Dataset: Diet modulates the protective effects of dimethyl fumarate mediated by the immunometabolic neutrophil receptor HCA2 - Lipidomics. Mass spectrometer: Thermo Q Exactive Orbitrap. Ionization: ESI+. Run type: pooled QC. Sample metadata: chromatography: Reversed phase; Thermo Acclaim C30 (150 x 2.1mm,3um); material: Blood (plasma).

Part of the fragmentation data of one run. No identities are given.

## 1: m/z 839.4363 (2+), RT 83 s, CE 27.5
<pre>
mz:133.0857 ab:29
mz:182.2162 ab:41
mz:839.4471 ab:756
mz:1639.9297 ab:999
mz:1640.9233 ab:268
</pre>

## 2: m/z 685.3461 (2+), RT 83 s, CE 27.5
<pre>
mz:111.0444 ab:26
mz:131.0706 ab:25
mz:133.0863 ab:311
mz:147.9730 ab:58
mz:148.0836 ab:23
mz:155.0705 ab:33
mz:177.1127 ab:80
mz:685.3528 ab:278
mz:1331.7451 ab:999
mz:1332.7449 ab:278
</pre>

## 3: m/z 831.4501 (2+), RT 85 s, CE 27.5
<pre>
mz:133.0858 ab:14
mz:206.3918 ab:7
mz:213.7426 ab:7
mz:358.6567 ab:9
mz:452.9609 ab:8
mz:496.1674 ab:8
mz:581.4664 ab:9
mz:604.4193 ab:9
mz:831.4583 ab:999
mz:1639.9225 ab:29
</pre>

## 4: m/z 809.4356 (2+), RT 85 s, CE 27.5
<pre>
mz:133.0859 ab:17
mz:353.8215 ab:7
mz:507.0998 ab:7
mz:583.7399 ab:9
mz:782.7863 ab:8
mz:809.4456 ab:999
mz:1030.6906 ab:8
mz:1085.5415 ab:9
mz:1543.5533 ab:10
mz:1595.8918 ab:22
</pre>

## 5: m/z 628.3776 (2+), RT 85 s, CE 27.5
<pre>
mz:87.0445 ab:264
mz:89.0600 ab:999
mz:91.9504 ab:133
mz:111.0447 ab:81
mz:131.0713 ab:74
mz:133.0865 ab:759
mz:177.1123 ab:248
mz:199.0962 ab:84
mz:239.1498 ab:93
mz:1216.6343 ab:89
</pre>

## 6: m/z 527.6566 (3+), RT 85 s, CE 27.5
<pre>
mz:127.8274 ab:431
mz:139.7213 ab:450
mz:161.5616 ab:562
mz:279.2837 ab:602
mz:404.5362 ab:846
mz:469.1001 ab:753
mz:912.6428 ab:999
</pre>

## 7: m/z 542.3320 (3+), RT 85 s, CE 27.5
<pre>
mz:234.7936 ab:646
mz:402.6659 ab:647
mz:430.0484 ab:778
mz:482.8590 ab:842
mz:624.1249 ab:832
mz:798.8179 ab:796
mz:887.5776 ab:849
mz:1084.6671 ab:788
mz:1188.7507 ab:920
mz:1479.0613 ab:999
</pre>

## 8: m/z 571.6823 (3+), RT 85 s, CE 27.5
<pre>
mz:158.3268 ab:634
mz:175.2025 ab:660
mz:201.0412 ab:614
mz:573.7778 ab:894
mz:663.9802 ab:854
mz:825.8994 ab:999
</pre>

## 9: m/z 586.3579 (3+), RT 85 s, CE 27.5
<pre>
mz:133.0863 ab:999
mz:182.1120 ab:337
mz:186.3887 ab:319
mz:217.5933 ab:351
mz:247.2591 ab:372
mz:278.6557 ab:389
mz:462.0940 ab:435
mz:771.7084 ab:477
mz:965.9783 ab:497
mz:1317.7520 ab:544
</pre>

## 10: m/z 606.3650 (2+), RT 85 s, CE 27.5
<pre>
mz:87.0445 ab:271
mz:89.0601 ab:999
mz:91.9486 ab:142
mz:91.9534 ab:289
mz:127.3166 ab:148
mz:133.0865 ab:778
mz:177.1123 ab:224
mz:287.4446 ab:140
mz:463.1519 ab:140
mz:1048.3619 ab:150
</pre>

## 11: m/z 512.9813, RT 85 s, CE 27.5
<pre>
mz:57.0178 ab:594
mz:91.9489 ab:999
mz:380.4262 ab:390
</pre>

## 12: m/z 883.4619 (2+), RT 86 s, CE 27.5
<pre>
mz:368.2960 ab:54
mz:382.5515 ab:53
mz:413.4898 ab:67
mz:554.3367 ab:63
mz:712.2236 ab:67
mz:883.4738 ab:907
mz:902.2024 ab:71
mz:1126.1852 ab:73
mz:1727.9789 ab:999
mz:1728.9462 ab:304
</pre>

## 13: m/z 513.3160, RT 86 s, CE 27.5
<pre>
mz:57.0178 ab:759
mz:91.9490 ab:999
mz:91.9549 ab:888
mz:254.1044 ab:523
mz:457.3916 ab:503
mz:477.1867 ab:593
</pre>

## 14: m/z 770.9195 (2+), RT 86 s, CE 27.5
<pre>
mz:133.0865 ab:999
mz:177.1123 ab:223
mz:365.1595 ab:216
mz:453.2099 ab:295
mz:541.2621 ab:340
mz:1215.6075 ab:257
mz:1259.6354 ab:437
mz:1303.6764 ab:266
mz:1347.7030 ab:311
mz:1391.7169 ab:224
</pre>

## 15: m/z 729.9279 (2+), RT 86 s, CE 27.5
<pre>
mz:111.0450 ab:78
mz:113.0603 ab:93
mz:131.0714 ab:86
mz:133.0864 ab:999
mz:155.0714 ab:77
mz:177.1128 ab:227
mz:195.1240 ab:72
mz:1419.7985 ab:337
mz:1420.7976 ab:565
mz:1421.7700 ab:94
</pre>

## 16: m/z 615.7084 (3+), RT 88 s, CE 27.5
<pre>
mz:133.0862 ab:999
mz:153.3705 ab:532
mz:291.0016 ab:524
mz:323.8673 ab:542
mz:532.7553 ab:659
mz:587.7443 ab:736
mz:841.8215 ab:932
mz:1108.5388 ab:819
mz:1122.4606 ab:873
mz:1256.5303 ab:869
</pre>

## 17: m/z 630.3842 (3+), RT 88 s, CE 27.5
<pre>
mz:133.0860 ab:999
mz:137.3186 ab:353
mz:175.6499 ab:578
mz:177.1118 ab:780
mz:265.1661 ab:520
mz:277.5305 ab:540
mz:549.4159 ab:735
mz:551.7980 ab:592
mz:712.8243 ab:744
</pre>

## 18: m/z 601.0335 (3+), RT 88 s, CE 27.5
<pre>
mz:133.0857 ab:918
mz:245.7795 ab:641
mz:281.3980 ab:591
mz:379.7408 ab:610
mz:550.3918 ab:746
mz:569.6184 ab:772
mz:572.9218 ab:775
mz:979.3388 ab:881
mz:1420.8182 ab:999
mz:1785.5850 ab:917
</pre>

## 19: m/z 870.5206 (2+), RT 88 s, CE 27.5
<pre>
mz:129.9011 ab:125
mz:133.0866 ab:999
mz:135.1954 ab:128
mz:139.7206 ab:126
mz:141.0865 ab:130
mz:153.0093 ab:126
mz:177.1125 ab:488
mz:942.3912 ab:253
mz:1209.3267 ab:273
mz:1701.8823 ab:339
</pre>

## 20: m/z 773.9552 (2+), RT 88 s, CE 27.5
<pre>
mz:133.0864 ab:974
mz:175.8436 ab:101
mz:177.1128 ab:296
mz:233.8145 ab:97
mz:243.6935 ab:112
mz:257.2355 ab:95
mz:989.9404 ab:135
mz:1507.8660 ab:581
mz:1508.8589 ab:999
mz:1509.8715 ab:263
</pre>

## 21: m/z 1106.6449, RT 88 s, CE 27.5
<pre>
mz:89.0600 ab:999
mz:91.9520 ab:491
mz:112.9052 ab:156
mz:133.0866 ab:566
mz:204.2256 ab:170
mz:224.0600 ab:197
</pre>

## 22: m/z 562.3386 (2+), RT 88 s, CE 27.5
<pre>
mz:78.1365 ab:255
mz:86.0024 ab:278
mz:91.9498 ab:999
mz:114.7202 ab:312
mz:117.4666 ab:307
mz:121.1962 ab:294
mz:204.6524 ab:305
mz:384.5729 ab:303
mz:728.5308 ab:314
</pre>

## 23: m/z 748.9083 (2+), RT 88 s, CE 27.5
<pre>
mz:133.0866 ab:999
mz:146.0905 ab:267
mz:147.6026 ab:251
mz:207.8047 ab:241
mz:379.5740 ab:268
mz:537.6751 ab:289
mz:1303.6603 ab:351
</pre>

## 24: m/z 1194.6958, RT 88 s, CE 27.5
<pre>
mz:87.0447 ab:319
mz:89.0601 ab:845
mz:91.9514 ab:999
mz:113.0609 ab:284
mz:133.0865 ab:824
mz:272.2875 ab:279
mz:555.5260 ab:265
mz:594.6292 ab:279
mz:607.1642 ab:316
mz:884.7303 ab:311
</pre>

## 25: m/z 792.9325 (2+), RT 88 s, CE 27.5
<pre>
mz:133.0860 ab:626
mz:143.8937 ab:303
mz:147.5686 ab:385
mz:207.6737 ab:376
mz:408.8354 ab:516
mz:674.5547 ab:615
mz:900.0481 ab:682
mz:944.8828 ab:673
mz:1347.7272 ab:999
mz:1525.0189 ab:723
</pre>

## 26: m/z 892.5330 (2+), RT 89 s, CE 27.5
<pre>
mz:133.0858 ab:999
mz:165.0439 ab:223
mz:174.2254 ab:230
mz:177.1124 ab:282
mz:206.0231 ab:275
mz:317.0919 ab:338
mz:527.8662 ab:349
mz:534.6487 ab:337
mz:1462.6870 ab:437
</pre>

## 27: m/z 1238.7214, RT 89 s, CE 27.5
<pre>
mz:89.0600 ab:782
mz:91.9532 ab:999
mz:122.8790 ab:244
mz:133.0868 ab:475
mz:631.2113 ab:299
mz:801.3909 ab:293
</pre>

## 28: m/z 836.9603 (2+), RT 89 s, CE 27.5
<pre>
mz:133.0862 ab:994
mz:168.1586 ab:559
mz:179.0503 ab:767
mz:227.7252 ab:783
mz:443.9342 ab:854
mz:1180.2827 ab:999
mz:1354.9008 ab:989
</pre>

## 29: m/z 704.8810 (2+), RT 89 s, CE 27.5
<pre>
mz:125.2713 ab:815
mz:133.0868 ab:998
mz:135.2737 ab:881
mz:281.2643 ab:923
mz:294.5850 ab:815
mz:328.0538 ab:794
mz:525.3589 ab:882
mz:686.3249 ab:877
mz:895.8317 ab:929
mz:1215.5988 ab:999
</pre>

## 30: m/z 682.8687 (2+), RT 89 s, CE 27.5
<pre>
mz:96.2191 ab:330
mz:96.9086 ab:291
mz:133.0869 ab:999
mz:1044.3959 ab:528
</pre>

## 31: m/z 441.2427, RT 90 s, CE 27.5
<pre>
mz:91.9520 ab:92
mz:280.2830 ab:34
mz:441.2469 ab:999
</pre>

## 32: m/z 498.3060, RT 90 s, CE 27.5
<pre>
mz:91.9485 ab:577
mz:91.9531 ab:999
mz:114.1017 ab:508
mz:313.2533 ab:511
</pre>

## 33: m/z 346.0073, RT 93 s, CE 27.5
<pre>
mz:91.9519 ab:579
mz:102.9652 ab:327
mz:301.9975 ab:343
mz:302.0313 ab:999
</pre>

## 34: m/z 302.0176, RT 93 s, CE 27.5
<pre>
mz:91.9513 ab:72
mz:112.0999 ab:184
mz:186.0461 ab:45
mz:191.9992 ab:34
mz:217.0284 ab:45
mz:227.1186 ab:999
mz:227.1399 ab:71
mz:259.0903 ab:55
mz:270.1245 ab:771
mz:289.9827 ab:37
</pre>

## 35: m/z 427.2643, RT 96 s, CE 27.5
<pre>
mz:91.9516 ab:7
mz:427.2682 ab:999
</pre>

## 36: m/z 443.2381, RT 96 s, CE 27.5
<pre>
mz:71.8818 ab:150
mz:91.9465 ab:166
mz:91.9520 ab:238
mz:129.1074 ab:187
mz:195.8328 ab:204
mz:269.9269 ab:177
mz:356.8592 ab:178
mz:443.2391 ab:999
</pre>

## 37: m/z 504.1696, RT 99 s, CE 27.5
<pre>
mz:91.9498 ab:44
mz:125.0157 ab:44
mz:146.0605 ab:701
mz:175.0883 ab:64
mz:179.0631 ab:43
mz:203.1188 ab:67
mz:207.0587 ab:48
mz:238.1001 ab:53
mz:267.0808 ab:999
mz:504.1732 ab:118
</pre>

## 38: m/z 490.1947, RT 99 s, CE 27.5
<pre>
mz:55.5078 ab:652
mz:65.5539 ab:910
mz:86.1265 ab:775
mz:96.7471 ab:957
mz:103.8201 ab:745
mz:197.8409 ab:999
mz:442.5070 ab:939
mz:471.3875 ab:897
</pre>

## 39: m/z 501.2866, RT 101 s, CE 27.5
<pre>
mz:91.9510 ab:352
mz:123.9007 ab:148
mz:219.1748 ab:760
mz:240.8640 ab:132
mz:283.1250 ab:475
mz:501.2910 ab:999
</pre>

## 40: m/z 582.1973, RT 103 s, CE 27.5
<pre>
mz:57.0341 ab:999
mz:77.0152 ab:505
mz:85.0650 ab:541
mz:91.9498 ab:601
mz:91.9543 ab:434
mz:93.0103 ab:842
mz:95.0149 ab:475
mz:104.1072 ab:687
mz:223.0849 ab:430
mz:553.5468 ab:510
</pre>

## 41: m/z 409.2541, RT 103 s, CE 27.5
<pre>
mz:62.9437 ab:12
mz:91.9521 ab:24
mz:145.0259 ab:11
mz:160.1154 ab:11
mz:275.7069 ab:12
mz:303.0325 ab:14
mz:409.2573 ab:999
</pre>

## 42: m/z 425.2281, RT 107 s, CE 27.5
<pre>
mz:51.0997 ab:342
mz:52.4039 ab:424
mz:53.4736 ab:432
mz:58.5962 ab:410
mz:59.0730 ab:426
mz:61.4287 ab:450
mz:68.4576 ab:478
mz:91.9512 ab:999
mz:102.3009 ab:438
</pre>

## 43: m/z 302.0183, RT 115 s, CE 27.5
<pre>
mz:51.0395 ab:233
mz:91.9523 ab:438
mz:96.9374 ab:291
mz:112.1002 ab:999
mz:130.9246 ab:345
</pre>

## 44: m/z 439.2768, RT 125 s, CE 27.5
<pre>
mz:91.9497 ab:49
mz:102.1379 ab:34
mz:219.1749 ab:999
mz:221.1114 ab:286
mz:228.9172 ab:39
mz:276.7599 ab:38
mz:439.2809 ab:127
</pre>

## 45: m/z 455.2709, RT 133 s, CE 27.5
<pre>
mz:120.0813 ab:232
mz:219.1751 ab:999
mz:237.1064 ab:173
mz:455.2737 ab:77
</pre>

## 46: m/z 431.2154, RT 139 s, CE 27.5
<pre>
mz:79.9666 ab:190
mz:91.9495 ab:577
mz:91.9546 ab:339
mz:146.9823 ab:515
mz:285.2438 ab:338
mz:431.2195 ab:999
</pre>

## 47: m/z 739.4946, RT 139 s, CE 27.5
<pre>
mz:89.0601 ab:128
mz:91.9518 ab:441
mz:130.8895 ab:102
mz:353.2345 ab:146
mz:409.2546 ab:156
mz:519.3731 ab:134
mz:565.3414 ab:134
mz:650.3032 ab:110
mz:739.4993 ab:999
</pre>

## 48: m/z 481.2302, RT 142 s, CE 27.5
<pre>
mz:56.0365 ab:296
mz:91.9521 ab:999
mz:115.8776 ab:394
mz:135.0436 ab:380
mz:146.0077 ab:368
mz:146.1703 ab:380
mz:199.0442 ab:402
mz:228.0037 ab:368
mz:315.7524 ab:389
mz:481.2307 ab:616
</pre>

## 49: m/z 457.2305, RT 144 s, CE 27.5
<pre>
mz:55.9173 ab:111
mz:91.9524 ab:343
mz:95.0982 ab:137
mz:134.0077 ab:137
mz:135.0877 ab:143
mz:146.9823 ab:476
mz:239.7560 ab:157
mz:311.2585 ab:244
mz:457.2357 ab:999
</pre>

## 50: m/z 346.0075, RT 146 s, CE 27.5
<pre>
mz:67.0024 ab:342
mz:91.9530 ab:999
mz:123.1003 ab:347
mz:146.8903 ab:405
mz:151.1453 ab:375
mz:302.8951 ab:360
</pre>

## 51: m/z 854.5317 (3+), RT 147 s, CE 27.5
<pre>
mz:269.7586 ab:599
mz:480.5787 ab:996
mz:897.2076 ab:809
mz:1115.8463 ab:999
mz:1817.0657 ab:978
</pre>

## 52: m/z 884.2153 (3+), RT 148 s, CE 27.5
<pre>
mz:307.2642 ab:999
mz:326.8004 ab:432
mz:371.2325 ab:565
mz:449.9730 ab:483
mz:451.6803 ab:559
mz:576.2498 ab:569
mz:825.7180 ab:558
mz:1425.4255 ab:605
mz:1574.7631 ab:630
mz:1591.9854 ab:754
</pre>

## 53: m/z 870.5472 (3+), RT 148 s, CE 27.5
<pre>
mz:226.7899 ab:259
mz:235.7939 ab:251
mz:297.9324 ab:272
mz:307.2661 ab:293
mz:309.2803 ab:999
mz:414.2495 ab:288
mz:645.6710 ab:340
mz:1188.6102 ab:382
mz:1249.7159 ab:411
mz:2397.6548 ab:446
</pre>

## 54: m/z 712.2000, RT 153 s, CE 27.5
<pre>
mz:89.0600 ab:999
mz:91.9484 ab:732
mz:91.9544 ab:549
mz:133.0854 ab:236
mz:204.2035 ab:242
mz:299.2866 ab:246
mz:398.3780 ab:275
</pre>

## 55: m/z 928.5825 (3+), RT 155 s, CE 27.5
<pre>
mz:246.1374 ab:493
mz:297.4735 ab:513
mz:307.2651 ab:704
mz:309.2800 ab:999
mz:373.4577 ab:583
mz:509.3398 ab:729
mz:1089.5280 ab:784
mz:2202.1975 ab:870
mz:2212.2610 ab:771
</pre>

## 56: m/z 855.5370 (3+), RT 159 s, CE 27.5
<pre>
mz:177.1116 ab:206
mz:240.6027 ab:127
mz:261.6818 ab:173
mz:309.2794 ab:999
mz:310.2832 ab:276
mz:371.2352 ab:180
mz:468.4057 ab:157
mz:1145.5688 ab:174
</pre>

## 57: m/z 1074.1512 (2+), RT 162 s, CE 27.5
<pre>
mz:453.4266 ab:76
mz:483.2496 ab:999
mz:484.2522 ab:157
mz:507.2468 ab:334
mz:508.2594 ab:87
mz:542.3224 ab:767
mz:543.3280 ab:236
mz:566.3253 ab:214
mz:1434.9626 ab:94
mz:1646.3618 ab:92
</pre>

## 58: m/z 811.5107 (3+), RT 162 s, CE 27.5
<pre>
mz:177.1123 ab:348
mz:221.1384 ab:139
mz:237.0971 ab:118
mz:286.1275 ab:128
mz:309.2795 ab:999
mz:311.4377 ab:118
mz:526.7792 ab:164
mz:1236.8297 ab:147
mz:1564.2249 ab:180
mz:1598.5144 ab:189
</pre>

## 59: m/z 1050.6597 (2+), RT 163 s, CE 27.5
<pre>
mz:152.3387 ab:503
mz:264.6478 ab:591
mz:274.1753 ab:525
mz:364.8359 ab:613
mz:672.6276 ab:739
mz:1379.0662 ab:758
mz:1503.6102 ab:879
mz:2062.1418 ab:999
</pre>

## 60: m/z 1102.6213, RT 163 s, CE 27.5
<pre>
mz:91.9530 ab:445
mz:104.1072 ab:999
mz:208.0854 ab:120
mz:220.1716 ab:126
mz:240.9176 ab:160
mz:266.9683 ab:123
mz:412.9265 ab:143
mz:483.2487 ab:341
mz:542.3290 ab:132
mz:1023.2833 ab:150
</pre>
